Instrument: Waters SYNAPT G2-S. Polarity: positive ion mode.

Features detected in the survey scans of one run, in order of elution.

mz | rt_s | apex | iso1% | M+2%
453.798 | 710 | 1.1e3 | - | -
257.189 | 710 | 7.8e2 | - | -
358.177 | 710 | 4.7e2 | - | -
365.142 | 711 | 2.6e4 | 18 | 2
892.587 | 711 | 3.4e3 | 48 | -
577.225 | 711 | 2.9e3 | - | -
355.229 | 711 | 2.7e3 | - | -
105.027 | 711 | 2.2e3 | - | -
400.386 | 711 | 1.9e3 | - | -
312.367 | 711 | 1.2e3 | - | -
105.063 | 711 | 1.1e3 | - | -
556.293 | 711 | 1.0e3 | - | -
393.186 | 711 | 7.7e2 | - | -
219.172 | 711 | 6.7e2 | - | -
788.510 | 711 | 5.5e2 | 61 | -
455.299 | 711 | 5.0e2 | - | -
381.117 | 713 | 6.3e3 | 22 | -
848.555 | 713 | 5.2e3 | 46 | 13
163.071 | 713 | 2.8e3 | - | -
325.216 | 713 | 2.6e3 | 24 | -
118.059 | 713 | 6.9e2 | - | -
978.436 | 713 | 6.3e2 | - | -
869.491 | 713 | 6.0e2 | - | -
804.527 | 715 | 5.1e3 | 33 | -
962.462 | 715 | 7.7e2 | 25 | -
309.208 | 715 | 6.4e2 | - | -
825.457 | 715 | 6.2e2 | - | -
164.075 | 715 | 6.1e2 | - | -
495.264 | 715 | 5.9e2 | - | -
760.497 | 717 | 2.1e3 | 48 | 12
716.468 | 717 | 1.0e3 | - | -
467.240 | 717 | 9.6e2 | - | -
203.104 | 717 | 6.9e2 | - | -
273.168 | 717 | 5.1e2 | - | -
399.258 | 719 | 2.6e4 | 20 | -
421.242 | 719 | 1.2e4 | 17 | -
505.199 | 719 | 1.0e4 | 24 | -
395.215 | 719 | 7.9e3 | 22 | 2
489.223 | 719 | 7.4e3 | 25 | 6
299.164 | 719 | 5.3e3 | - | -
484.268 | 719 | 2.6e3 | 31 | -
225.110 | 719 | 1.4e3 | - | -
199.069 | 719 | 1.0e3 | - | -
161.091 | 719 | 8.5e2 | - | -
225.090 | 719 | 7.8e2 | - | -
672.437 | 719 | 6.7e2 | - | -
512.297 | 719 | 5.0e2 | - | -
335.130 | 722 | 4.3e4 | - | -
351.104 | 722 | 1.7e4 | - | -
313.238 | 722 | 2.5e3 | - | -
91.047 | 722 | 1.3e3 | - | -
269.210 | 722 | 9.2e2 | - | -
329.212 | 722 | 9.2e2 | - | -
251.163 | 722 | 4.7e2 | - | -
219.171 | 724 | 8.1e2 | - | -
236.165 | 726 | 4.8e2 | - | -
388.401 | 727 | 2.6e3 | 31 | -
277.215 | 729 | 5.2e2 | - | -
301.143 | 731 | 1.8e4 | 15 | -
149.018 | 731 | 7.7e3 | - | -
317.119 | 731 | 2.1e3 | - | -
163.034 | 731 | 1.1e3 | - | -
121.022 | 731 | 8.2e2 | - | -
273.185 | 732 | 4.4e3 | 20 | -
554.496 | 732 | 7.2e2 | - | -
255.173 | 732 | 6.6e2 | - | -
181.118 | 735 | 7.2e2 | - | -
252.159 | 736 | 1.5e3 | - | -
191.139 | 736 | 1.2e3 | - | -
790.585 | 736 | 1.1e3 | - | -
340.397 | 736 | 5.5e2 | - | -
255.232 | 736 | 4.9e2 | - | -
109.069 | 736 | 4.8e2 | - | -
149.077 | 737 | 6.2e2 | - | -
746.559 | 738 | 2.2e3 | 49 | -
767.487 | 738 | 4.9e2 | - | -
702.528 | 739 | 3.5e3 | 43 | 8
133.058 | 739 | 6.5e2 | - | -
214.213 | 739 | 5.1e2 | - | -
723.464 | 740 | 5.9e2 | - | -
658.499 | 742 | 5.7e3 | 34 | -
597.105 | 742 | 4.6e3 | 25 | -
679.431 | 742 | 5.7e2 | - | -
575.121 | 743 | 7.2e3 | 30 | 8
614.470 | 743 | 6.4e3 | 28 | -
592.149 | 743 | 3.9e3 | 32 | -
613.078 | 743 | 3.7e3 | 42 | 11
810.596 | 743 | 1.1e3 | 22 | -
635.401 | 743 | 9.4e2 | - | -
597.442 | 743 | 7.4e2 | - | -
619.427 | 743 | 5.9e2 | - | -
570.439 | 745 | 5.2e3 | 40 | -
526.410 | 745 | 3.5e3 | 31 | -
767.568 | 745 | 9.8e2 | - | -
369.130 | 745 | 7.3e2 | - | -
591.370 | 745 | 7.3e2 | - | -
550.449 | 745 | 5.6e2 | - | -
482.382 | 748 | 1.9e3 | 42 | -
722.539 | 748 | 1.3e3 | 20 | -
766.561 | 748 | 1.1e3 | - | -
